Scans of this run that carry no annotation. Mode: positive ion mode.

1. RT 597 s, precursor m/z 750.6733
|m/z|Relative intensity %|
|-----|-----|
|88.0770|5|
|88.1132|60|
|477.4402|2|
|561.5197|4|
|607.3661|2|
|663.4556|2|
|715.6705|2|
|733.6931|2|
|750.6692|100|

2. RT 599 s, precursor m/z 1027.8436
|m/z|Relative intensity %|
|-----|-----|
|100.1113|4|
|149.0782|1|
|184.0705|2|
|323.1906|1|
|325.2048|5|
|327.2215|1|
|410.1902|1|
|429.3773|1|
|649.5214|1|
|659.4524|2|
|661.4705|17|
|661.5131|1|
|663.4921|5|
|876.6999|2|
|877.7231|3|
|942.6887|5|
|952.7081|1|
|952.7278|2|
|1024.5237|2|
|1027.8459|100|

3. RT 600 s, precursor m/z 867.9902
|m/z|Relative intensity %|
|-----|-----|
|88.0794|6|
|88.1128|100|
|89.1153|31|
|116.1415|14|
|263.2515|13|
|550.4844|19|
|551.5002|28|
|563.7892|61|
|564.8000|33|
|565.8010|33|
|577.5121|34|
|578.4996|10|
|578.5258|19|
|579.5284|99|
|580.5172|36|
|580.5322|60|
|611.8906|15|
|612.8887|40|
|850.6893|24|
|853.7333|18|

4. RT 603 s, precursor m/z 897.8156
|m/z|Relative intensity %|
|-----|-----|
|243.2110|4|
|261.2216|8|
|337.2733|6|
|339.2897|7|
|573.4873|5|
|574.4908|8|
|575.5037|11|
|576.5061|20|
|597.4872|41|
|598.4900|65|
|599.5021|52|
|600.5045|78|
|601.5184|51|
|602.5207|79|
|604.5362|8|
|623.5026|8|
|624.5067|19|
|626.5225|8|
|652.5373|4|
|862.7350|15|
|880.7444|100|
|894.9017|4|

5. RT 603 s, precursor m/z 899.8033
|m/z|Relative intensity %|
|-----|-----|
|262.2231|4|
|339.2847|4|
|575.4972|5|
|576.5020|8|
|577.5082|10|
|578.5134|6|
|597.4875|5|
|598.4904|21|
|599.4941|50|
|600.5016|64|
|601.5084|52|
|602.5167|81|
|603.5240|57|
|604.5282|46|
|605.5411|4|
|624.5056|5|
|625.5074|9|
|626.5151|11|
|628.5285|4|
|864.7413|11|
|882.7523|100|
|896.9095|4|

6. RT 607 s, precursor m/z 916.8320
|m/z|Relative intensity %|
|-----|-----|
|88.0752|2|
|88.1130|50|
|601.5176|5|
|603.5334|13|
|605.5504|1|
|617.5109|1|
|899.7639|2|
|913.8962|2|
|916.8226|100|

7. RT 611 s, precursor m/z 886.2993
|m/z|Relative intensity %|
|-----|-----|
|563.4983|10|
|564.5080|26|
|565.5020|6|
|573.4871|23|
|575.4988|35|
|576.5038|11|
|577.5157|20|
|581.8333|63|
|586.5008|9|
|587.5035|9|
|587.5897|6|
|589.5057|10|
|599.5005|37|
|601.5143|20|
|612.5021|11|
|613.8868|30|
|855.7310|16|
|867.8408|26|
|868.7502|15|
|868.8322|12|
|869.7471|14|
|886.2943|100|

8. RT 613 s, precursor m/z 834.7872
|m/z|Relative intensity %|
|-----|-----|
|225.2215|1|
|239.2382|1|
|263.2369|4|
|299.2589|1|
|313.2728|2|
|533.4565|1|
|535.4727|32|
|537.4876|100|
|547.4720|16|
|549.4866|19|
|551.5032|2|
|561.4874|95|
|563.5035|24|
|575.5035|87|
|577.5175|8|
|589.5186|21|
|591.5349|2|
|603.5349|3|
|799.7173|1|
|817.7224|5|
|832.0854|2|

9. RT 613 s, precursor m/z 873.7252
|m/z|Relative intensity %|
|-----|-----|
|243.2115|7|
|261.2224|13|
|262.2257|6|
|263.2386|5|
|313.2752|10|
|314.2781|5|
|339.2910|8|
|340.2939|5|
|573.4884|43|
|574.4917|68|
|575.5034|100|
|576.5058|88|
|577.5186|63|
|578.5218|89|
|599.5034|64|
|600.5067|96|
|601.5212|13|
|602.5217|30|
|604.5387|5|
|838.7367|18|
|856.7466|85|
|870.9799|5|

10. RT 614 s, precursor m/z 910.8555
|m/z|Relative intensity %|
|-----|-----|
|203.1801|4|
|262.2529|4|
|269.2260|5|
|287.2361|8|
|327.2902|4|
|337.2766|3|
|339.2893|4|
|563.5018|11|
|577.5184|6|
|587.5010|4|
|589.5187|100|
|591.5343|13|
|601.5164|6|
|611.5029|17|
|612.6066|9|
|613.5187|21|
|623.5062|23|
|625.5197|13|
|637.5196|8|
|651.5353|4|
|892.8453|50|
|893.7595|37|

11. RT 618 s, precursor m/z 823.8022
|m/z|Relative intensity %|
|-----|-----|
|211.2055|2|
|239.2371|2|
|265.2534|2|
|313.2746|1|
|521.4572|5|
|522.4601|8|
|523.4722|55|
|524.4752|80|
|549.4876|61|
|550.4904|100|
|551.5027|14|
|552.5070|27|
|577.5188|36|
|578.5225|75|
|580.5344|2|
|605.5524|2|
|606.5536|6|
|806.7314|5|
|821.1252|2|

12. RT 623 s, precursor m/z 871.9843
|m/z|Relative intensity %|
|-----|-----|
|252.2795|19|
|263.2608|19|
|264.2722|14|
|572.4741|16|
|572.5585|20|
|572.5734|20|
|573.5070|33|
|574.4909|49|
|574.5876|23|
|575.5041|78|
|576.5162|85|
|597.4736|35|
|597.4977|17|
|598.4793|24|
|598.4996|63|
|599.4939|14|
|600.4995|42|
|601.5278|32|
|616.6132|25|
|784.5933|14|
|854.7411|52|
|854.8297|100|

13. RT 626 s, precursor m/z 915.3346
|m/z|Relative intensity %|
|-----|-----|
|593.5414|1|
|599.5030|1|
|601.5168|1|
|603.5320|1|
|609.8665|3|
|610.8728|35|
|611.8792|36|
|612.8845|23|
|613.8904|9|
|614.8960|1|
|627.5291|1|
|896.8690|2|
|915.3334|100|

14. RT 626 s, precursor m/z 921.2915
|m/z|Relative intensity %|
|-----|-----|
|613.8893|3|
|614.8920|9|
|615.8976|18|
|616.8986|16|
|918.7785|1|
|921.2944|100|

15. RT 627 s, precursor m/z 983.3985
|m/z|Relative intensity %|
|-----|-----|
|83.0860|8|
|88.1125|12|
|100.1125|100|
|101.1154|10|
|983.3937|57|

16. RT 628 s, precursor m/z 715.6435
|m/z|Relative intensity %|
|-----|-----|
|135.1166|2|
|147.1166|2|
|149.1313|1|
|161.1332|3|
|175.1477|2|
|189.1623|1|
|215.1802|1|
|233.2267|1|
|243.2116|2|
|244.2148|1|
|259.2430|1|
|287.2736|1|
|288.2751|1|
|369.3524|75|
|370.3552|100|
|698.5933|3|

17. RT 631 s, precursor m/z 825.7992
|m/z|Relative intensity %|
|-----|-----|
|239.2354|1|
|523.4698|7|
|524.4737|14|
|551.5009|58|
|552.5040|100|
|579.5305|5|
|580.5349|13|

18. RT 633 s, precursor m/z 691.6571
|m/z|Relative intensity %|
|-----|-----|
|135.1167|2|
|147.1172|3|
|149.1323|1|
|161.1321|3|
|162.1354|1|
|175.1479|2|
|189.1637|1|
|203.1794|1|
|215.1785|1|
|233.2261|1|
|243.2105|2|
|244.2139|1|
|257.2265|1|
|259.2419|1|
|260.2452|1|
|287.2733|1|
|288.2768|1|
|369.3509|78|
|370.3541|100|
|674.5945|4|

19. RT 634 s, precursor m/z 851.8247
|m/z|Relative intensity %|
|-----|-----|
|239.2363|1|
|265.2513|1|
|313.2730|1|
|549.4861|5|
|550.4877|8|
|551.5016|38|
|552.5042|67|
|577.5167|55|
|578.5195|100|
|579.5316|3|
|580.5333|6|
|605.5469|2|
|606.5507|5|
|834.7545|3|
|849.0652|1|

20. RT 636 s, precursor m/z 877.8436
|m/z|Relative intensity %|
|-----|-----|
|239.2372|2|
|263.2375|2|
|265.2531|3|
|266.2563|2|
|313.2749|3|
|314.2780|1|
|339.2878|2|
|340.2936|1|
|552.5068|1|
|575.5039|30|
|576.5066|52|
|577.5181|72|
|578.5208|100|
|579.5341|29|
|580.5376|49|
|603.5344|61|
|604.5374|94|
|605.5494|3|
|606.5533|7|
|842.7639|2|
|860.7775|10|
|875.0010|3|

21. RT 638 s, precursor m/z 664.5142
|m/z|Relative intensity %|
|-----|-----|
|147.1183|2|
|205.1917|2|
|219.2027|1|
|233.2329|2|
|259.2360|2|
|259.2519|1|
|271.2433|1|
|367.3387|1|
|369.3530|100|
|377.2759|1|
|496.2675|5|
|496.2780|4|
|552.3507|6|
|577.4293|7|
|608.3831|9|
|629.5336|8|
|629.5532|2|
|647.4302|6|
|647.5487|3|
|664.5046|2|

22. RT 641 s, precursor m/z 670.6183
|m/z|Relative intensity %|
|-----|-----|
|88.1130|2|
|135.1154|2|
|136.1191|2|
|147.1138|2|
|148.1199|2|
|149.1271|3|
|161.1336|3|
|162.1363|3|
|163.1433|2|
|176.1503|3|
|177.1564|2|
|233.2196|2|
|234.2312|2|
|244.2154|2|
|245.2123|3|
|289.2799|3|
|369.3525|16|
|370.3549|64|
|371.3580|100|
|372.3618|83|
|373.3649|24|
|670.6278|84|

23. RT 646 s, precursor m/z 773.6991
|m/z|Relative intensity %|
|-----|-----|
|100.1135|18|
|101.1145|6|
|184.0748|57|
|345.2075|100|
|369.3447|29|
|369.3651|6|
|383.3604|42|
|405.2255|46|
|741.7005|8|

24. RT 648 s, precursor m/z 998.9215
|m/z|Relative intensity %|
|-----|-----|
|88.1122|40|
|315.2177|7|
|316.2308|7|
|362.3132|16|
|390.2709|19|
|602.5101|14|
|603.5143|7|
|641.5082|80|
|642.4720|7|
|642.5032|93|
|642.5245|20|
|657.5020|7|
|687.6207|7|
|871.7603|12|
|897.7823|29|
|913.7976|17|
|913.8269|13|
|913.8561|8|
|938.6838|21|
|954.7648|9|
|981.7210|26|
|981.8423|100|

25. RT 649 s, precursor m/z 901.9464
|m/z|Relative intensity %|
|-----|-----|
|576.5062|4|
|577.5233|13|
|578.5364|15|
|579.5418|8|
|580.5347|6|
|599.4994|6|
|600.4911|7|
|600.5182|12|
|600.6065|4|
|601.5259|55|
|602.5204|100|
|602.6210|39|
|603.5331|42|
|604.5355|66|
|604.6147|3|
|605.5538|12|
|606.5626|5|
|627.5245|7|
|628.5391|15|
|866.7636|12|
|884.7711|35|
|884.8712|14|

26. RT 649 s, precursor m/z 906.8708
|m/z|Relative intensity %|
|-----|-----|
|575.5036|2|
|576.5067|4|
|577.5188|42|
|578.5209|3|
|579.5303|4|
|603.5343|19|
|604.5389|64|
|605.5429|83|
|606.5541|74|
|607.5606|100|
|608.5696|19|
|609.5722|23|
|631.5657|2|
|632.5668|7|
|633.5812|38|
|889.8131|6|

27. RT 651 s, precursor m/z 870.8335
|m/z|Relative intensity %|
|-----|-----|
|573.4882|1|
|579.5342|3|
|580.5359|10|
|581.5400|31|
|582.5435|39|
|583.5456|24|
|599.4998|1|
|870.8285|100|

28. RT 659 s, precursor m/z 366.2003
|m/z|Relative intensity %|
|-----|-----|
|88.1127|74|
|102.1291|3|
|127.0856|2|
|181.0758|1|
|201.0473|10|
|223.1093|5|
|246.0938|1|
|265.1661|2|
|279.0933|100|
|282.1633|1|
|283.1298|1|
|283.2146|1|
|306.1731|1|
|307.2050|1|
|324.1837|1|
|331.2478|5|
|349.2110|1|
|366.1976|33|

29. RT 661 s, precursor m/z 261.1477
|m/z|Relative intensity %|
|-----|-----|
|88.1141|48|
|98.9761|100|
|99.9806|31|
|135.1212|27|
|140.0041|33|
|141.0068|42|
|141.0360|9|
|143.0334|5|
|149.1394|10|
|155.0828|5|
|156.9887|15|
|159.0327|29|
|159.9887|58|
|160.0021|25|
|160.0380|15|
|177.0804|10|
|201.0532|25|
|201.0685|17|
|201.0981|8|
|219.1234|70|
|242.9593|12|
|242.9690|47|

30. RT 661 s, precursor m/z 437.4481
|m/z|Relative intensity %|
|-----|-----|
|55.0595|4|
|71.0842|3|
|84.0839|8|
|88.1137|100|
|99.0531|5|
|102.1317|12|
|112.0749|5|
|149.0233|6|
|150.0154|5|
|150.0286|10|
|211.1074|6|
|350.1841|2|
|350.2356|12|
|350.3434|22|
|354.2088|5|
|377.2337|8|
|377.2487|3|
|392.2906|38|
|395.2555|5|
|402.2775|8|
|437.4501|51|

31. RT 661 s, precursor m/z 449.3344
|m/z|Relative intensity %|
|-----|-----|
|59.0636|100|
|84.0842|8|
|88.1125|10|
|88.1183|9|
|102.1297|15|
|127.0864|3|
|212.1422|6|
|350.2250|5|
|350.3399|4|
|350.3544|5|
|366.2064|37|
|366.2266|16|
|389.1342|11|

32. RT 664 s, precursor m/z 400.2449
|m/z|Relative intensity %|
|-----|-----|
|88.0752|4|
|88.1123|100|
|100.1141|1|
|102.1289|5|
|149.1399|1|
|165.0888|1|
|271.1514|4|
|339.9915|2|
|383.2331|2|
|383.2807|7|
|383.3716|14|

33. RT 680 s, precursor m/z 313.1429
|m/z|Relative intensity %|
|-----|-----|
|65.0412|3|
|88.1135|4|
|91.0545|72|
|102.1270|3|
|105.0287|10|
|116.1426|1|
|149.0224|100|
|187.0327|5|
|205.0850|25|
|212.0982|2|
|212.1328|2|
|212.1484|3|
|226.9853|2|
|235.9942|2|
|239.0732|3|
|253.0062|2|
|253.1364|1|
|254.1479|1|
|269.0347|18|
|271.1228|2|
|296.1581|2|
|313.1436|47|

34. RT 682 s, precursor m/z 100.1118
|m/z|Relative intensity %|
|-----|-----|
|53.0417|4|
|54.8917|1|
|55.0571|100|
|55.0848|1|
|58.0695|3|
|83.0876|80|
|100.1143|80|

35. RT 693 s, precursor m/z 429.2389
|m/z|Relative intensity %|
|-----|-----|
|88.1135|12|
|102.1278|9|
|135.0794|4|
|137.0954|6|
|149.0955|11|
|163.1107|23|
|165.0902|100|
|175.1131|6|
|177.0915|9|
|191.1064|13|
|201.1267|6|
|205.1208|17|
|219.1384|9|
|247.1699|5|
|261.1859|5|
|275.1984|5|
|289.2146|4|
|303.2327|4|
|317.2478|4|
|401.3379|9|
|411.3616|12|
|429.2397|87|

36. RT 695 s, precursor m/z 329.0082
|m/z|Relative intensity %|
|-----|-----|
|80.9743|4|
|88.1133|11|
|98.9847|100|
|102.1273|6|
|121.0017|4|
|174.9915|47|
|176.9879|28|
|181.0490|10|
|208.9373|5|
|208.9764|4|
|224.9759|4|
|247.0142|5|
|250.9982|27|
|252.9959|40|
|262.9816|7|
|268.9431|5|
|268.9889|10|
|269.0090|5|
|270.1418|5|
|282.9678|4|
|285.0061|5|
|312.1546|5|

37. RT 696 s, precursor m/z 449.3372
|m/z|Relative intensity %|
|-----|-----|
|59.0626|47|
|88.1132|1|
|102.1284|2|
|274.1504|1|
|279.1377|1|
|283.1486|1|
|328.9554|1|
|348.1606|1|
|348.1996|1|
|350.3415|5|
|362.2225|1|
|366.1877|1|
|366.2060|1|
|366.2276|1|
|381.1068|1|
|388.9272|1|
|389.1968|1|
|407.2297|1|
|414.3057|1|
|431.0817|1|
|431.2985|1|
|449.3386|100|

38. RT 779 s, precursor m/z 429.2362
|m/z|Relative intensity %|
|-----|-----|
|59.0621|1|
|88.1134|9|
|89.1157|2|
|102.1278|6|
|103.1309|3|
|128.9473|1|
|165.0905|5|
|308.9568|1|
|342.2019|1|
|346.1802|1|
|347.0040|1|
|368.9474|1|
|368.9695|1|
|369.1135|1|
|371.1605|3|
|376.9210|1|
|383.3321|2|
|429.2407|100|

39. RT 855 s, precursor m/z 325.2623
|m/z|Relative intensity %|
|-----|-----|
|84.0824|5|
|88.1130|100|
|102.1277|2|
|127.0850|4|
|139.0125|4|
|181.0633|3|
|182.0923|2|
|182.1317|2|
|196.1436|5|
|208.1682|4|
|223.1066|11|
|224.1102|6|
|224.1376|3|
|224.1774|6|
|238.1542|19|
|242.1540|3|
|242.1864|12|
|264.9889|8|
|265.1678|2|
|266.1851|6|
|283.1765|5|
|325.2604|75|

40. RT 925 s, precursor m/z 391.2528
|m/z|Relative intensity %|
|-----|-----|
|57.0728|2|
|71.0874|3|
|113.1328|2|
|121.0282|2|
|149.0232|100|
|167.0338|12|
|261.1486|2|
|279.1588|8|

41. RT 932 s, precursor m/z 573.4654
|m/z|Relative intensity %|
|-----|-----|
|59.0632|17|
|182.1672|2|
|183.1507|1|
|261.1075|1|
|356.2986|1|
|414.2706|3|
|415.2706|3|
|453.1775|2|
|453.2086|2|
|490.2467|2|
|490.2891|3|
|513.1308|3|
|513.1697|3|
|513.1884|2|
|513.2190|2|
|513.2475|1|
|529.2395|1|
|538.4816|2|
|556.3109|1|
|556.3375|2|
|556.4255|2|
|573.4662|100|

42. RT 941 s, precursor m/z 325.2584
|m/z|Relative intensity %|
|-----|-----|
|84.0818|5|
|88.1129|100|
|102.1304|4|
|127.0880|6|
|139.0157|3|
|153.0752|3|
|180.1738|4|
|181.0609|5|
|196.1436|4|
|208.1699|7|
|221.0053|4|
|223.1073|9|
|224.1362|3|
|224.1767|3|
|238.1549|17|
|242.1531|4|
|242.1883|15|
|264.9740|3|
|264.9908|8|
|266.1874|5|
|283.1717|6|
|325.2606|75|

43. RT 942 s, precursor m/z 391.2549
|m/z|Relative intensity %|
|-----|-----|
|57.0726|2|
|71.0874|3|
|113.1332|2|
|121.0284|2|
|149.0233|100|
|167.0340|13|
|261.1487|2|
|279.1595|8|

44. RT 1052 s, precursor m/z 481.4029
|m/z|Relative intensity %|
|-----|-----|
|88.1133|50|
|89.0828|1|
|89.1165|22|
|90.1183|3|
|102.1291|2|
|132.1372|2|
|257.0050|3|
|282.0462|1|
|361.0509|3|
|373.9704|2|
|380.2661|1|
|394.2039|1|
|394.2406|8|
|394.2782|1|
|399.2049|1|
|413.2668|26|
|413.2955|1|
|421.2251|1|
|423.2341|1|
|481.3978|100|

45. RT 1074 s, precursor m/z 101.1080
|m/z|Relative intensity %|
|-----|-----|
|55.0586|12|
|56.0610|27|
|59.0637|30|
|83.0848|2|
|84.0903|31|
|101.1097|100|

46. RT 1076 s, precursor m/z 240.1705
|m/z|Relative intensity %|
|-----|-----|
|84.0797|6|
|85.0397|65|
|88.1110|6|
|112.0801|4|
|114.0264|4|
|114.0935|5|
|127.0858|100|
|139.0816|7|
|139.1141|4|
|149.0192|11|
|149.0268|4|
|157.1327|6|
|180.9762|8|
|181.0611|10|
|195.1185|17|
|198.0921|36|
|198.1204|10|
|198.1294|10|
|198.1509|5|
|223.0897|4|
|223.1214|11|
|240.1678|77|

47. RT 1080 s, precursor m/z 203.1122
|m/z|Relative intensity %|
|-----|-----|
|82.9987|100|
|83.0876|2|
|95.0859|2|
|98.1005|8|
|100.1136|4|
|101.0094|81|
|101.9493|4|
|101.9685|7|
|102.0936|2|
|102.9615|3|
|111.0016|2|
|124.0269|3|
|143.0186|16|
|143.0561|95|
|161.0975|5|
|161.9738|1|
|162.0384|1|
|186.1207|14|
|203.1128|29|

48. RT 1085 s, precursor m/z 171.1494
|m/z|Relative intensity %|
|-----|-----|
|55.0571|2|
|59.0628|2|
|70.0675|4|
|72.0476|2|
|84.0843|7|
|88.0805|2|
|93.0559|2|
|129.0998|1|
|154.0921|2|
|171.1476|100|

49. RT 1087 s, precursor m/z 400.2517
|m/z|Relative intensity %|
|-----|-----|
|88.0781|22|
|88.1133|100|
|100.1119|5|
|121.0690|4|
|220.9143|6|
|233.1962|5|
|256.9619|4|
|257.9559|2|
|271.1538|16|
|277.9085|3|
|279.9392|2|
|313.1748|3|
|313.2298|3|
|338.9774|2|
|338.9994|2|
|339.9768|15|
|341.2054|5|
|355.1071|4|
|383.1889|3|
|383.2450|2|
|383.2720|2|
|383.2874|8|

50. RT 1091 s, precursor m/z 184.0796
|m/z|Relative intensity %|
|-----|-----|
|59.0621|6|
|59.0693|4|
|72.0470|5|
|82.9988|100|
|84.0829|41|
|100.1080|3|
|101.0085|49|
|101.1093|57|
|111.0081|18|
|124.0259|60|
|125.0792|5|
|125.1108|2|
|126.0907|3|
|142.1014|9|
|142.9481|12|
|142.9803|7|
|143.0191|3|
|143.0538|47|
|166.0753|6|
|167.0726|7|
|167.1109|9|
|184.0797|38|

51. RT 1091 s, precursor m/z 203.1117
|m/z|Relative intensity %|
|-----|-----|
|82.9984|100|
|84.9985|3|
|88.1120|4|
|98.0961|5|
|101.0087|63|
|101.9500|3|
|101.9572|2|
|102.0923|6|
|111.0084|2|
|143.0157|14|
|143.0259|5|
|143.0536|78|
|143.1288|3|
|159.1082|2|
|161.0592|6|
|161.0934|4|
|161.9092|3|
|161.9685|3|
|162.0071|8|
|169.0670|2|
|173.1081|2|
|186.0728|3|

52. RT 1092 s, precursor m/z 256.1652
|m/z|Relative intensity %|
|-----|-----|
|59.0517|4|
|88.1117|4|
|100.1114|4|
|101.1063|5|
|105.0327|14|
|113.9534|6|
|127.0485|8|
|127.0876|34|
|133.0858|6|
|154.9725|11|
|155.1145|4|
|163.0749|50|
|170.0751|4|
|173.1304|7|
|195.1231|4|
|196.1382|4|
|197.0879|9|
|197.1272|4|
|214.1509|13|
|214.1659|4|
|239.1371|100|
|256.1642|65|

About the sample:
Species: Homo sapiens
Study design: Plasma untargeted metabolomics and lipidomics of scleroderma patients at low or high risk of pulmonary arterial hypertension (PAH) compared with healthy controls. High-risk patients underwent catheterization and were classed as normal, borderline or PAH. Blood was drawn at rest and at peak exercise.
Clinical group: scleroderma with PAH
Method: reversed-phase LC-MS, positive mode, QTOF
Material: plasma
Treatment: peak exercise
Title: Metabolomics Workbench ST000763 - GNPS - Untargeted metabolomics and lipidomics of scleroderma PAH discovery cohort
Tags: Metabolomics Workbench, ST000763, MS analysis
